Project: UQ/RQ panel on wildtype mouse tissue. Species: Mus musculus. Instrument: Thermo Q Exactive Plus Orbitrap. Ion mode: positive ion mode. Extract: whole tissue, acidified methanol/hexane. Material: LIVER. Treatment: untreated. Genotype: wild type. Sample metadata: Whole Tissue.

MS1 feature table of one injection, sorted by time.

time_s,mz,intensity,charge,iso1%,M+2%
483,807.572,2.6e4,-,-,-
483,645.454,2.4e4,1,57,-
483,926.694,2.2e4,-,-,-
483,827.591,2.1e4,-,-,-
483,859.670,1.9e4,-,-,-
483,783.597,1.9e4,-,-,-
483,601.520,1.7e4,-,-,-
483,929.667,3.3e4,-,-,-
483,610.593,3.0e4,-,-,-
483,801.596,2.7e4,-,-,-
483,757.577,2.1e4,-,-,-
483,851.606,1.5e4,-,-,-
484,713.434,1.9e4,-,-,-
484,969.723,1.7e4,-,-,-
484,957.700,1.6e4,1,58,-
484,949.690,3.0e4,1,51,-
484,890.664,2.9e4,-,-,-
484,621.438,2.8e4,-,-,-
484,775.576,2.1e4,-,-,-
484,732.548,1.9e4,-,-,-
484,810.569,1.6e4,-,-,-
484,785.570,2.5e4,-,-,-
484,945.712,1.9e4,-,-,-
484,765.520,1.7e4,-,-,-
485,901.672,1.8e4,-,-,-
485,827.601,1.7e4,-,-,-
485,631.476,1.9e4,-,-,-
485,888.765,1.6e4,-,-,-
485,675.500,1.6e4,-,-,-
485,924.763,4.1e4,-,-,-
485,927.704,3.5e4,-,-,-
485,899.735,3.2e4,-,-,-
485,857.661,3.2e4,1,68,-
485,839.666,2.9e4,-,-,-
485,951.718,2.7e4,1,63,-
485,872.763,2.7e4,-,-,-
485,783.580,2.3e4,-,-,-
485,773.570,2.2e4,-,-,-
485,726.456,2.1e4,-,-,-
485,789.606,1.6e4,-,-,-
485,859.687,1.6e4,1,55,-
485,659.529,1.5e4,-,-,-
485,787.591,2.5e4,1,72,-
485,669.422,2.7e4,-,-,-
485,932.677,2.1e4,-,-,-
485,965.713,1.6e4,-,-,-
485,716.557,1.8e4,-,-,-
486,799.576,2.7e4,-,-,-
486,947.697,2.5e4,-,-,-
486,614.810,1.9e4,-,-,-
486,732.554,1.9e4,-,-,-
486,877.735,1.7e4,-,-,-
486,859.672,1.6e4,-,-,-
486,835.598,1.6e4,-,-,-
486,924.748,3.5e4,-,-,-
486,903.665,2.6e4,-,-,-
486,811.574,2.5e4,-,-,-
486,926.714,2.4e4,-,-,-
486,837.600,2.3e4,-,-,-
486,649.452,2.0e4,-,-,-
486,955.716,1.8e4,-,-,-
486,963.724,1.6e4,1,67,-
487,839.653,2.5e4,-,-,-
487,677.478,1.9e4,-,-,-
487,952.767,1.7e4,-,-,-
487,857.655,2.2e4,-,-,-
487,782.578,1.6e4,-,-,-
487,954.735,1.6e4,-,-,-
487,810.567,1.5e4,-,-,-
488,815.630,1.6e4,-,-,-
488,837.589,1.6e4,-,-,-
488,821.612,1.7e4,-,-,-
488,649.449,2.1e4,-,-,-
488,879.649,3.3e4,-,-,-
488,926.749,2.6e4,-,-,-
488,639.412,2.4e4,1,43,-
488,783.600,2.0e4,-,-,-
488,793.569,1.9e4,-,-,-
488,853.612,1.7e4,-,-,-
488,614.487,1.6e4,-,-,-
488,911.260,1.5e4,-,-,-
488,783.590,1.8e4,-,-,-
488,601.530,1.8e4,-,-,-
488,946.724,1.6e4,-,-,-
488,942.726,1.5e4,-,-,-
489,799.568,2.3e4,1,43,-
489,657.511,2.3e4,-,-,-
489,813.606,2.1e4,-,-,-
489,930.188,1.7e4,2,85,-
489,642.516,1.7e4,-,-,-
489,793.582,1.6e4,-,-,-
489,651.454,1.6e4,-,-,-
489,661.499,1.6e4,-,-,-
489,916.691,3.1e4,-,-,-
489,839.663,2.5e4,-,-,-
489,842.700,2.1e4,-,-,-
489,658.513,1.9e4,-,-,-
489,765.526,1.7e4,-,-,-
489,809.566,1.7e4,-,-,-
489,927.707,2.9e4,-,-,-
489,780.559,1.8e4,-,-,-
489,769.558,1.5e4,-,-,-
489,899.737,3.0e4,-,-,-
489,927.188,2.9e4,-,-,-
489,621.440,2.5e4,-,-,-
489,797.568,2.0e4,-,-,-
489,648.473,1.7e4,-,-,-
489,810.554,1.6e4,-,-,-
490,863.649,2.3e4,1,67,-
490,649.458,2.0e4,-,-,-
490,605.418,1.7e4,-,-,-
490,901.719,1.6e4,-,-,-
490,716.551,1.5e4,1,69,-
490,799.576,2.3e4,-,-,-
490,880.651,2.2e4,-,-,-
490,928.724,2.0e4,-,-,-
490,639.407,1.9e4,-,-,-
490,660.497,1.6e4,-,-,-
490,899.752,3.0e4,-,-,-
490,673.491,2.6e4,-,-,-
491,737.546,2.3e4,-,-,-
491,888.681,1.5e4,-,-,-
491,929.187,2.7e4,-,-,-
491,787.591,2.3e4,1,70,-
491,953.766,2.1e4,-,-,-
491,688.528,2.0e4,-,-,-
491,649.449,2.0e4,-,-,-
491,645.457,1.9e4,-,-,-
491,809.581,1.8e4,-,-,-
491,949.284,2.1e4,-,-,-
491,706.500,2.0e4,-,-,-
491,669.416,2.0e4,-,-,-
491,677.474,2.0e4,-,-,-
491,614.490,1.7e4,-,-,-
491,705.509,1.6e4,-,-,-
491,947.697,2.0e4,-,-,-
491,783.582,2.0e4,-,-,-
491,621.432,2.5e4,-,-,-
492,928.188,2.8e4,-,-,-
492,837.614,2.3e4,-,-,-
492,950.692,1.7e4,-,-,-
492,863.660,2.7e4,-,-,-
492,649.444,2.2e4,1,49,-
492,672.535,1.9e4,-,-,-
492,707.486,1.7e4,-,-,-
492,853.602,1.6e4,-,-,-
492,675.506,1.5e4,-,-,-
492,732.549,1.5e4,-,-,-
493,903.644,2.7e4,-,-,-
493,890.655,2.5e4,-,-,-
493,630.627,2.4e4,-,-,-
493,785.574,2.4e4,-,-,-
493,657.510,2.2e4,-,-,-
493,948.283,2.2e4,-,-,-
493,879.762,1.7e4,-,-,-
493,759.566,1.7e4,-,-,-
493,800.586,1.6e4,-,-,-
493,840.690,1.6e4,-,-,-
493,902.719,1.6e4,-,-,-
493,793.574,1.5e4,-,-,-
493,927.726,3.2e4,-,-,-
493,683.430,2.0e4,-,-,-
493,856.650,1.8e4,-,-,-
493,632.650,1.7e4,-,-,-
493,673.485,2.4e4,-,-,-
493,651.452,1.6e4,-,-,-
493,879.650,3.4e4,-,-,-
493,899.738,3.1e4,-,-,-
493,641.356,2.7e4,-,-,-
493,799.572,2.4e4,1,68,-
493,942.715,2.1e4,-,-,-
493,783.738,1.8e4,-,-,-
493,769.590,1.6e4,-,-,-
493,815.632,1.7e4,-,-,-
493,781.570,1.5e4,-,-,-
493,953.757,1.9e4,-,-,-
493,950.282,1.7e4,-,-,-
494,940.730,2.1e4,-,-,-
494,783.727,2.0e4,-,-,-
494,765.523,1.7e4,-,-,-
494,705.505,1.6e4,-,-,-
494,888.747,1.6e4,-,-,-
494,658.513,2.3e4,-,-,-
494,752.510,2.1e4,-,-,-
494,788.603,2.0e4,-,-,-
494,707.492,1.7e4,-,-,-
494,631.473,2.0e4,-,-,-
494,732.557,1.7e4,-,-,-
494,880.624,2.3e4,-,-,-
494,713.433,1.7e4,-,-,-
494,903.630,1.9e4,-,-,-
494,669.624,1.6e4,-,-,-
494,693.472,1.6e4,-,-,-
495,879.625,3.2e4,-,-,-
495,811.578,2.7e4,-,-,-
495,947.693,2.4e4,-,-,-
495,758.572,1.6e4,-,-,-
495,809.568,1.6e4,-,-,-
495,811.573,2.8e4,-,-,-
495,864.650,1.8e4,-,-,-
495,872.748,1.7e4,-,-,-
495,601.533,1.7e4,-,-,-
495,635.459,2.0e4,-,-,-
495,944.718,1.6e4,-,-,-
495,927.757,3.3e4,1,54,-
495,840.670,2.0e4,-,-,-
495,825.588,1.8e4,-,-,-
495,659.527,1.6e4,-,-,-
496,899.730,2.8e4,-,-,-
496,967.729,1.8e4,-,-,-
496,901.661,1.6e4,-,-,-
496,677.481,2.0e4,-,-,-
496,752.509,1.7e4,-,-,-
496,673.490,2.5e4,-,-,-
496,787.597,1.8e4,-,-,-
496,879.754,1.7e4,-,-,-
497,903.642,2.8e4,-,-,-
497,890.665,2.7e4,-,-,-
497,785.576,2.7e4,-,-,-
497,863.647,2.6e4,-,-,-
497,839.670,2.6e4,1,66,-
497,837.592,2.2e4,-,-,-
497,859.684,2.0e4,-,-,-
497,856.654,1.8e4,-,-,-
497,851.606,1.6e4,-,-,-
497,605.542,1.6e4,-,-,-
497,821.613,1.6e4,-,-,-
497,793.578,1.6e4,-,-,-
497,631.571,2.3e4,-,-,-
497,601.520,1.7e4,-,-,-
497,641.370,1.7e4,-,-,-
497,767.531,1.6e4,-,-,-
497,835.594,1.9e4,-,-,-
498,904.855,3.3e4,-,-,-
498,737.548,2.4e4,-,-,-
498,639.412,2.2e4,-,-,-
498,856.646,1.8e4,-,-,-
498,905.832,1.8e4,-,-,-
498,605.420,1.7e4,-,-,-
498,672.535,1.7e4,-,-,-
498,813.599,2.0e4,-,-,-
498,765.529,1.9e4,-,-,-
498,614.491,1.7e4,-,-,-
499,949.691,3.0e4,-,-,-
499,645.452,2.7e4,-,-,-
499,605.411,1.6e4,-,-,-
499,863.655,3.2e4,-,-,-
499,953.723,2.5e4,-,-,-
499,837.604,2.1e4,-,-,-
499,659.529,1.9e4,-,-,-
499,732.550,1.8e4,-,-,-
499,906.662,4.2e4,-,-,-
499,879.625,4.1e4,-,-,-
499,929.665,2.8e4,-,-,-
499,657.510,2.6e4,-,-,-
499,941.720,3.8e4,-,-,-
499,890.664,3.0e4,-,-,-
499,801.594,2.9e4,-,-,-
499,855.635,2.9e4,-,-,-
499,903.667,2.8e4,-,-,-
499,673.490,2.7e4,-,-,-
499,839.661,2.6e4,-,-,-
499,947.691,2.6e4,-,-,-
499,872.753,2.4e4,-,-,-
499,787.589,2.4e4,-,-,-
499,775.577,2.4e4,-,-,-
499,858.671,2.3e4,-,-,-
499,842.700,2.2e4,-,-,-
499,641.355,2.1e4,-,-,-
499,967.728,2.1e4,1,65,95
499,827.606,2.1e4,-,-,-
499,632.650,2.1e4,-,-,-
499,944.725,2.1e4,-,-,-
499,783.597,2.0e4,-,-,-
499,675.505,2.0e4,-,-,-
499,759.567,1.9e4,-,-,-
499,835.589,1.8e4,-,-,-
499,630.783,1.7e4,-,-,-
499,946.728,1.6e4,-,-,-
499,955.719,1.6e4,-,-,-
499,961.704,1.6e4,-,-,-
499,756.568,1.5e4,-,-,-
499,928.747,2.4e4,-,-,-
499,716.555,1.7e4,-,-,-
500,679.482,3.9e4,-,-,-
500,671.464,1.9e4,-,-,-
500,965.714,1.7e4,-,-,-
500,969.750,1.7e4,-,-,-
500,687.450,1.6e4,-,-,-
500,669.422,2.8e4,-,-,-
500,677.481,1.8e4,-,-,-
500,642.514,1.7e4,-,-,-
500,744.574,1.5e4,-,-,-
500,840.679,2.1e4,-,-,-
500,785.579,2.0e4,-,-,-
500,666.643,1.9e4,-,-,-
500,672.523,1.8e4,-,-,-
500,825.579,1.8e4,-,-,-
500,823.585,1.7e4,-,-,-
500,813.600,2.3e4,-,-,-
500,605.546,2.1e4,1,47,-
500,952.777,1.9e4,-,-,-
500,910.700,4.2e4,-,-,-
501,705.499,1.6e4,-,-,-
501,809.579,1.7e4,-,-,-
501,810.566,1.6e4,-,-,-
501,856.655,2.1e4,-,-,-
501,888.766,2.1e4,-,-,-
501,631.474,1.9e4,-,-,-
501,930.682,1.8e4,-,-,-
501,775.570,1.8e4,-,-,-
501,821.610,1.7e4,-,-,-
501,619.433,1.6e4,-,-,-
501,760.595,1.5e4,-,-,-
502,944.736,1.9e4,-,-,-
502,688.526,1.9e4,-,-,-
502,660.497,1.5e4,-,-,-
502,773.569,2.3e4,-,-,-
502,775.576,2.2e4,-,-,-
502,827.608,1.9e4,-,-,-
502,788.605,1.8e4,-,-,-
502,731.551,1.6e4,-,-,-
502,945.725,2.7e4,-,-,-
502,839.664,2.5e4,-,-,-
502,928.731,2.0e4,-,-,-
502,947.708,1.9e4,-,-,-
502,645.447,1.9e4,-,-,-
502,793.578,1.8e4,-,-,-
502,835.581,1.7e4,-,-,-
502,843.708,2.0e4,-,-,-
502,859.686,1.8e4,-,-,-
502,861.636,1.5e4,-,-,-
503,732.550,1.7e4,-,-,-
503,877.731,1.7e4,-,-,-
503,967.721,1.8e4,-,-,-
503,825.579,1.7e4,-,-,-
503,771.580,1.7e4,-,-,-
503,730.562,1.6e4,-,-,-
503,621.437,2.8e4,-,-,-
503,683.430,2.2e4,-,-,-
503,949.672,2.1e4,-,-,-
503,750.530,1.6e4,-,-,-
503,727.452,2.2e4,-,-,-
503,780.555,1.9e4,-,-,-
503,967.730,1.8e4,-,-,-
503,683.434,1.7e4,-,-,-
504,941.728,3.2e4,-,-,-
504,901.736,2.0e4,-,-,-
504,614.491,1.6e4,-,-,-
504,916.694,3.5e4,-,-,-
504,855.638,3.1e4,-,-,-
504,903.665,2.6e4,-,-,-
504,769.569,1.9e4,1,74,-
504,963.719,1.6e4,-,-,-
504,841.690,3.1e4,-,-,-
504,951.738,2.9e4,-,-,-
504,837.596,2.2e4,-,-,-
504,752.511,2.1e4,-,-,-
504,880.655,1.9e4,-,-,-
504,904.830,1.9e4,-,-,-
504,774.579,1.7e4,-,-,-
504,631.480,1.6e4,-,-,-
504,768.556,1.5e4,-,-,-
504,900.761,3.9e4,-,-,-
504,677.475,2.5e4,-,-,-
504,942.727,2.4e4,-,-,-
504,775.568,2.3e4,-,-,-
504,649.451,2.3e4,-,-,-
504,726.456,2.1e4,-,-,-
504,827.615,1.9e4,-,-,-
504,632.648,1.8e4,-,-,-
504,954.735,1.6e4,-,-,-
504,861.620,1.5e4,-,-,-
505,767.537,1.9e4,-,-,-
505,838.626,1.7e4,-,-,-
505,941.717,4.3e4,-,-,-
505,927.721,4.1e4,-,-,-
505,951.714,4.0e4,-,-,-
505,841.696,4.0e4,-,-,-
505,879.627,3.7e4,-,-,-
505,943.718,3.7e4,-,-,-
505,813.605,3.5e4,-,-,-
505,839.672,3.4e4,-,-,-
505,649.448,3.0e4,-,-,-
505,785.570,2.9e4,-,-,-
505,783.594,2.9e4,-,-,-
505,947.682,2.9e4,-,-,-
505,629.478,2.8e4,-,-,-
505,645.451,2.5e4,-,-,-
505,880.661,2.5e4,-,-,-
505,837.603,2.4e4,1,51,-
505,859.684,2.4e4,-,-,-
505,787.593,2.4e4,-,-,-
505,930.669,2.2e4,-,-,-
505,759.565,2.2e4,-,-,-
505,928.739,2.2e4,-,-,-
505,653.467,2.1e4,-,-,-
505,821.614,2.0e4,-,-,-
505,769.580,1.9e4,-,-,-
505,969.723,1.9e4,-,-,-
